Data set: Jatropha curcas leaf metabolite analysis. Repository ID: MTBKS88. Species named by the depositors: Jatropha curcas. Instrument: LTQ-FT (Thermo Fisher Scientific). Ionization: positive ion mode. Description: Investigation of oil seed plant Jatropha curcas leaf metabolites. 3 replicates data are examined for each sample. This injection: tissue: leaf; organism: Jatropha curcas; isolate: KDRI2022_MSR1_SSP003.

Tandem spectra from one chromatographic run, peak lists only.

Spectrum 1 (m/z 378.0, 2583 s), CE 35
310.0   100

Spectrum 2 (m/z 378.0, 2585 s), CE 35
310.0   100

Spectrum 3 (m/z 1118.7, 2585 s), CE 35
415.9   58
476.8   22
560.5   22
588.6   16
654.5   25
670.3   45
751.4   56
821.9   100
942.9   39
970.2   54
1050.2   44
1072.1   25
1091.8   52
1094.4   28

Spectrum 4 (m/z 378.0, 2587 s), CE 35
310.0   100

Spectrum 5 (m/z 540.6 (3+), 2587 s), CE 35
327.3   19
358.2   5
359.5   6
404.9   9
412.9   5
435.3   7
464.5   7
471.8   7
472.7   35
474.8   4
480.6   9
483.0   23
484.3   3
491.3   25
493.2   6
495.2   4
496.8   5
497.9   14
504.5   6
505.8   11
509.6   13
511.0   3
513.5   6
518.8   8
523.1   60
524.7   5
532.0   9
679.8   14
680.6   7
736.5   100
745.6   6
784.6   15
801.6   4
812.6   4
872.6   5
1165.4   3

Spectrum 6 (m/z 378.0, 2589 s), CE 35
310.0   100

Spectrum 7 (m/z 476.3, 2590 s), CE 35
335.3   100
458.2   4

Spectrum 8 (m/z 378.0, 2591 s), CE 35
310.0   100

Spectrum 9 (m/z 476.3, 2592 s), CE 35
335.2   100
458.2   4

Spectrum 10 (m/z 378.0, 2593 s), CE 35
310.0   100

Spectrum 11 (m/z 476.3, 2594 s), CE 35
335.3   100
458.2   4

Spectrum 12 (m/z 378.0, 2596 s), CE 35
310.0   100

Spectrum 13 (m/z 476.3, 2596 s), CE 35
335.3   100
458.2   4

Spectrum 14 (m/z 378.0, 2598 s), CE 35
310.0   100

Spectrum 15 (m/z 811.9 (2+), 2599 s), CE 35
308.2   2
666.2   9
667.0   6
680.3   33
681.0   19
722.9   9
723.6   7
728.2   4
729.0   3
737.0   100
737.9   8
788.6   17
789.5   4
793.8   7
794.6   5
801.9   2
802.5   5
995.5   3
1065.5   3
1066.5   5
1067.5   3
1164.5   5
1165.5   14
1166.6   7
1221.6   2
1222.6   5
1223.6   4

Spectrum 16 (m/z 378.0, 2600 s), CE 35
310.0   100

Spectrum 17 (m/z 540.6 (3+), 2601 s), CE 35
279.0   4
301.2   16
327.2   25
382.4   5
392.2   4
404.9   7
405.7   6
428.6   4
439.0   3
440.4   6
455.0   8
456.3   6
466.9   4
470.1   7
472.9   18
476.8   4
483.0   12
483.9   7
494.9   6
496.1   7
497.6   7
503.7   8
505.9   19
509.4   16
515.1   8
520.1   6
522.5   11
523.3   14
529.1   6
530.9   6
582.7   3
680.0   5
728.3   4
736.4   100
808.6   6
838.7   5

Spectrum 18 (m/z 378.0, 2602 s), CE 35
310.0   100

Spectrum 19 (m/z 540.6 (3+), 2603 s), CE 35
156.1   4
226.5   4
327.3   28
349.2   6
379.4   5
387.3   4
404.9   4
409.0   3
413.1   5
420.2   4
422.9   4
427.2   5
441.5   8
442.3   8
458.3   4
464.5   4
472.7   6
491.4   25
494.4   4
495.1   5
496.2   4
497.4   7
507.5   5
509.6   18
522.5   11
523.4   7
524.8   12
527.6   5
573.7   6
626.2   4
680.3   5
736.3   100
736.9   31
808.5   4
809.5   3
872.5   7

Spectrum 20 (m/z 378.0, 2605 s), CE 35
310.0   100

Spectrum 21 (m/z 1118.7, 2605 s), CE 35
380.4   14
540.1   17
565.5   34
595.4   29
680.4   47
695.3   49
732.2   16
739.4   24
743.2   18
754.7   49
758.6   23
785.8   23
786.6   21
790.3   14
832.6   52
835.3   18
866.5   13
921.5   14
971.0   33
1020.9   29
1046.5   21
1076.8   30
1077.6   100
1095.9   42
1100.5   72

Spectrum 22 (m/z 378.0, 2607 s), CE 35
310.0   100

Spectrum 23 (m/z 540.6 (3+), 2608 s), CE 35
182.5   3
197.0   3
240.9   3
327.2   22
357.4   3
359.8   3
361.2   4
373.5   3
379.3   5
405.8   4
409.0   3
442.3   7
449.5   3
454.8   3
456.3   6
471.1   3
471.8   3
472.8   10
473.9   5
482.2   4
483.0   15
491.1   7
495.1   5
509.4   7
510.6   3
512.4   11
520.9   5
522.3   5
523.3   16
526.2   4
527.4   3
663.4   3
722.4   4
736.4   100
994.3   4
1221.5   4

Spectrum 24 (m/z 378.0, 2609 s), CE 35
310.0   100

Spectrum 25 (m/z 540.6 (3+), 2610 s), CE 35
327.5   10
361.9   6
369.1   8
379.1   4
405.0   5
414.5   8
428.4   5
435.7   6
440.2   13
442.3   5
446.0   4
449.4   5
462.2   9
472.9   11
476.7   5
482.6   7
483.4   7
489.4   8
491.3   17
497.5   12
505.2   10
505.8   10
508.3   4
509.7   10
522.3   6
523.3   17
524.1   5
525.6   5
555.3   7
670.0   6
681.3   9
721.3   4
735.3   5
736.5   100
808.7   7
1136.6   6

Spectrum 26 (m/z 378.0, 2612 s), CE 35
310.0   100

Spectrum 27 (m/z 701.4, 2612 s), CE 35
365.1   5
421.3   3
539.3   100
540.4   10

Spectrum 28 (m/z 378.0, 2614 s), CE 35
310.0   100

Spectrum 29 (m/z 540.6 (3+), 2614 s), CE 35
213.4   8
265.2   3
291.1   5
327.2   13
369.3   4
399.1   4
404.7   8
414.5   8
435.2   4
437.3   4
439.5   6
456.4   6
467.5   5
472.1   15
473.1   13
481.4   9
483.6   7
491.5   5
496.2   7
497.7   6
498.5   5
505.7   8
508.5   11
509.6   10
511.3   9
513.0   7
522.3   4
523.3   26
525.4   5
604.0   14
736.3   100
737.0   21
745.5   9
808.4   7
985.7   4
992.7   6

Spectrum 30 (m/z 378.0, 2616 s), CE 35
310.0   100

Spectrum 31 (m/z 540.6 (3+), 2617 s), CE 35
217.4   7
273.3   6
327.2   24
359.3   7
391.4   9
404.9   8
435.3   7
440.4   8
449.4   10
456.2   12
464.5   12
467.4   9
470.9   8
473.3   25
481.0   10
482.8   28
491.6   11
495.6   14
497.3   6
499.1   6
505.7   15
509.4   42
512.7   6
517.2   8
522.2   11
523.4   45
525.8   11
527.8   6
531.1   9
566.5   7
582.6   16
679.8   20
680.6   9
736.3   100
736.9   22
1060.0   7

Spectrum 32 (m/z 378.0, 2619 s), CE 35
309.9   100

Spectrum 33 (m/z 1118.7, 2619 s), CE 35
501.2   27
507.1   64
664.5   32
726.2   27
794.0   27
813.3   41
867.5   41
935.6   32
946.3   19
988.2   78
1002.8   64
1036.4   70
1058.4   46
1098.3   37
1100.2   100

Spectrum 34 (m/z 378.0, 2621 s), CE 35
310.0   100

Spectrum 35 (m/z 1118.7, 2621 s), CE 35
486.5   31
710.7   13
733.3   70
768.3   16
785.6   17
786.6   15
819.2   28
832.4   36
840.6   33
951.2   36
952.3   50
981.9   28
989.4   35
1008.9   53
1014.5   31
1022.5   49
1033.5   38
1036.8   43
1058.5   80
1062.5   50
1087.1   97
1091.8   17
1093.7   100
1098.4   16
1110.2   68

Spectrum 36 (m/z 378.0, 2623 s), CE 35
310.0   100

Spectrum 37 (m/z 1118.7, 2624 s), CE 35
616.3   21
666.6   31
681.9   19
715.8   15
763.2   30
772.3   33
813.2   24
821.8   17
858.5   35
880.6   23
956.4   32
1050.2   22
1100.8   100

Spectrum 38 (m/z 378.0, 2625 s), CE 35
310.0   100

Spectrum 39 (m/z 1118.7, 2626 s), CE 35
609.7   61
615.9   21
693.4   98
857.3   37
1012.4   45
1022.4   42
1056.1   20
1091.3   100

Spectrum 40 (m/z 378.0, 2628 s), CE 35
310.0   100
